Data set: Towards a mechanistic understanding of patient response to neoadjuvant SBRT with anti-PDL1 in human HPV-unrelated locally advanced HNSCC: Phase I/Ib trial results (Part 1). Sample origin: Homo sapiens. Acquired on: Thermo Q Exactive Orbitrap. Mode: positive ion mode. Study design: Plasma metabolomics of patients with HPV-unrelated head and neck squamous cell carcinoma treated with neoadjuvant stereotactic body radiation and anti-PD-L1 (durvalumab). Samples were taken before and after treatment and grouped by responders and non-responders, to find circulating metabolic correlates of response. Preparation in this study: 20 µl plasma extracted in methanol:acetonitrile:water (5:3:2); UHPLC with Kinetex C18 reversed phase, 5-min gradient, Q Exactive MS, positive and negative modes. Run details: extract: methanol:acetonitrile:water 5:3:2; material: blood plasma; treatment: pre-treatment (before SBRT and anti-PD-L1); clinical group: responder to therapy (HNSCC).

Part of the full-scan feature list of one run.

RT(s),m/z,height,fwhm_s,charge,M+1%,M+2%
166,675.543,1.6e4,13,-,-,-
166,83.486,1.5e4,6,-,-,-
166,523.358,1.5e4,15,-,-,-
166,771.572,1.4e4,11,-,-,-
166,813.618,1.4e4,11,-,-,-
166,824.555,1.3e4,4,-,-,-
166,866.539,1.2e4,5,-,-,-
166,830.564,1.0e4,7,-,-,-
166,267.268,9.8e3,3,-,-,-
166,783.067,9.1e3,4,-,-,-
166,82.639,1.5e4,5,-,-,-
166,142.050,1.2e4,9,-,-,-
166,391.284,9.2e3,6,-,-,-
166,226.216,7.3e3,4,-,-,-
167,86.072,7.8e3,5,-,-,-
167,522.356,4.8e4,14,-,-,-
167,269.226,4.1e4,2,-,-,-
167,132.066,1.2e4,5,-,-,-
167,227.154,1.2e4,7,-,-,-
167,103.087,1.1e4,3,-,-,-
167,81.018,1.1e4,2,-,-,-
167,79.042,1.0e4,16,-,-,-
167,155.118,9.5e3,5,-,-,-
167,118.123,8.7e3,6,-,-,-
168,196.119,9.2e3,6,-,-,-
168,130.098,9.1e3,4,-,-,-
168,115.070,8.5e3,5,-,-,-
168,153.066,1.3e4,8,-,-,-
168,281.165,8.5e3,6,-,-,-
168,85.053,7.6e3,5,-,-,-
168,136.075,1.5e4,15,-,-,-
169,83.041,2.1e4,5,-,-,-
169,86.037,8.5e3,13,-,-,-
169,236.998,9.5e3,7,-,-,-
169,112.095,7.7e3,5,-,-,-
170,83.082,2.5e4,9,-,-,-
170,222.098,8.7e3,2,-,-,-
170,85.062,8.6e3,5,-,-,-
170,123.043,8.6e3,2,-,-,-
171,156.102,8.5e3,6,-,-,-
171,794.566,2.5e4,9,-,-,-
171,169.145,1.3e4,13,-,-,-
171,213.142,9.8e3,3,-,-,-
171,610.183,8.3e3,4,-,-,-
172,106.040,1.0e4,8,-,-,-
172,147.076,1.5e4,29,-,-,-
172,797.586,1.2e4,5,-,-,-
173,112.896,1.7e4,4,-,-,-
173,100.113,1.4e4,18,-,-,-
173,132.003,1.2e4,8,-,-,-
173,556.174,1.1e4,2,-,-,-
173,389.973,1.0e4,9,-,-,-
173,299.079,1.5e4,7,-,-,-
173,256.263,1.4e4,9,-,-,-
173,84.045,2.0e5,9,-,-,-
173,224.068,1.4e4,7,-,-,-
173,561.412,1.1e4,2,-,-,-
173,114.079,9.7e3,4,-,-,-
173,100.027,6.9e3,4,-,-,-
174,269.211,1.3e4,6,-,-,-
174,87.045,1.2e4,7,-,-,-
174,121.975,2.4e4,13,-,-,-
174,114.043,1.4e4,8,-,-,-
174,216.088,1.3e4,20,-,-,-
174,152.045,1.2e4,2,-,-,-
174,521.420,1.2e4,3,-,-,-
174,168.113,1.2e4,20,-,-,-
175,369.351,2.9e4,7,-,-,-
175,544.338,1.9e4,2,-,-,-
175,146.117,3.1e4,2,-,-,-
175,150.128,1.8e4,33,-,-,-
175,696.649,1.5e4,11,-,-,-
175,282.279,1.3e4,6,-,-,-
175,408.368,1.2e4,4,-,-,-
175,736.574,1.2e4,21,-,-,-
175,160.097,1.1e4,4,-,-,-
175,268.263,1.0e4,12,-,-,-
175,452.394,9.6e3,3,-,-,-
175,813.618,1.1e4,8,-,-,-
175,556.174,1.0e4,4,-,-,-
176,154.990,1.2e4,13,-,-,-
176,491.370,8.6e3,2,-,-,-
176,182.985,6.0e4,3,-,-,-
176,113.060,5.6e4,4,-,-,-
176,160.087,1.3e4,4,-,-,-
176,134.045,1.3e4,14,-,-,-
177,469.388,2.3e4,3,-,-,-
177,128.046,2.3e4,13,-,-,-
177,180.113,1.6e4,3,-,-,-
177,156.065,1.4e4,5,-,-,-
177,128.107,1.4e4,45,-,-,-
177,115.076,1.1e4,8,-,-,-
177,186.131,1.0e4,5,-,-,-
177,167.081,9.8e3,3,-,-,-
177,70.041,9.3e3,2,-,-,-
177,127.062,9.1e3,2,-,-,-
177,253.216,8.9e3,5,-,-,-
177,169.145,1.5e4,5,-,-,-
178,132.066,1.4e4,8,-,-,-
178,356.070,1.3e4,6,-,-,-
178,162.077,1.2e4,17,-,-,-
178,168.065,1.1e4,10,-,-,-
178,137.065,1.1e4,4,-,-,-
178,181.026,1.5e4,12,-,-,-
178,160.080,1.3e4,19,-,-,-
178,757.554,1.0e4,2,-,-,-
179,297.242,1.3e4,11,-,-,-
179,170.096,9.6e3,10,-,-,-
179,391.284,9.1e3,3,-,-,-
179,83.487,2.9e4,2,-,-,-
179,109.102,1.5e4,8,-,-,-
179,234.098,1.4e4,14,-,-,-
179,164.069,1.0e4,7,-,-,-
179,85.068,2.0e4,9,-,-,-
179,196.119,1.1e4,4,-,-,-
179,123.043,1.1e4,6,-,-,-
180,229.120,1.4e4,4,-,-,-
180,123.069,1.1e4,7,-,-,-
180,109.059,9.8e3,7,-,-,-
180,113.060,5.3e4,3,-,-,-
180,83.082,3.2e4,3,-,-,-
180,199.988,1.7e4,3,-,-,-
180,281.052,1.1e4,7,-,-,-
180,140.126,9.4e3,7,-,-,-
180,747.572,5.2e4,6,-,-,-
181,787.603,1.1e5,6,-,-,-
181,536.165,6.3e4,7,1,48,-
181,758.568,4.3e4,6,-,-,-
181,720.552,3.1e4,3,-,-,-
181,795.571,1.7e4,4,-,-,-
181,771.571,1.1e4,4,-,-,-
181,197.067,9.9e3,4,-,-,-
181,209.153,9.1e3,3,-,-,-
181,254.248,1.6e4,21,-,-,-
181,231.135,1.1e4,7,-,-,-
182,369.351,3.9e4,3,-,-,-
182,228.232,8.9e3,4,-,-,-
182,84.045,2.6e5,13,-,-,-
182,762.591,6.1e4,8,-,-,-
182,759.572,2.5e4,7,-,-,-
182,810.592,1.9e4,7,-,-,-
182,538.164,1.8e4,6,-,-,-
182,431.352,1.7e4,8,-,-,-
182,227.154,1.6e4,3,-,-,-
182,108.081,1.5e4,2,-,-,-
182,828.550,1.4e4,4,-,-,-
182,781.555,1.4e4,10,-,-,-
182,704.577,1.3e4,4,-,-,-
182,798.539,1.1e4,5,-,-,-
182,104.107,2.2e5,2,-,-,-
182,99.045,1.5e4,6,-,-,-
182,161.078,1.3e4,17,-,-,-
182,269.211,1.3e4,11,-,-,-
182,184.957,1.2e4,13,-,-,-
182,130.098,1.1e4,7,-,-,-
183,114.043,1.4e4,7,-,-,-
183,160.087,1.3e4,2,-,-,-
183,76.059,1.3e4,17,-,-,-
183,178.072,1.4e4,8,-,-,-
183,85.048,1.4e4,17,-,-,-
183,142.050,1.4e4,18,-,-,-
183,181.145,1.2e4,6,-,-,-
183,194.104,9.4e3,4,-,-,-
183,160.097,9.0e3,2,-,-,-
184,146.117,4.1e4,6,-,-,-
184,228.196,2.8e4,3,-,-,-
184,108.081,1.7e4,4,-,-,-
184,240.232,1.4e4,42,-,-,-
184,132.066,1.3e4,4,-,-,-
184,133.076,1.2e4,4,-,-,-
184,178.080,1.1e4,11,-,-,-
185,178.991,1.4e4,5,-,-,-
185,127.074,1.4e4,7,-,-,-
185,151.087,1.2e4,14,-,-,-
185,142.134,1.2e4,7,-,-,-
185,70.041,1.2e4,3,-,-,-
185,281.165,1.3e4,8,-,-,-
185,160.080,9.4e3,3,-,-,-
185,239.133,1.8e4,24,-,-,-
185,256.263,1.4e4,5,-,-,-
185,391.284,1.4e4,3,-,-,-
185,215.104,1.3e4,9,-,-,-
186,112.040,2.0e4,20,-,-,-
186,142.089,1.6e4,19,-,-,-
186,122.035,1.1e4,5,-,-,-
186,154.093,1.0e4,5,-,-,-
187,259.130,1.1e4,4,-,-,-
187,628.194,6.3e4,3,1,62,39
187,315.079,2.0e4,6,-,-,-
187,83.486,2.7e4,5,-,-,-
187,82.639,2.6e4,7,-,-,-
187,94.041,1.4e4,4,-,-,-
188,113.060,7.0e4,10,-,-,-
188,97.053,2.4e4,4,-,-,-
188,101.048,1.6e4,14,-,-,-
188,160.087,1.6e4,3,-,-,-
188,132.066,1.3e4,3,-,-,-
188,110.080,1.1e4,5,-,-,-
188,596.135,1.1e4,3,-,-,-
188,70.030,1.6e4,2,-,-,-
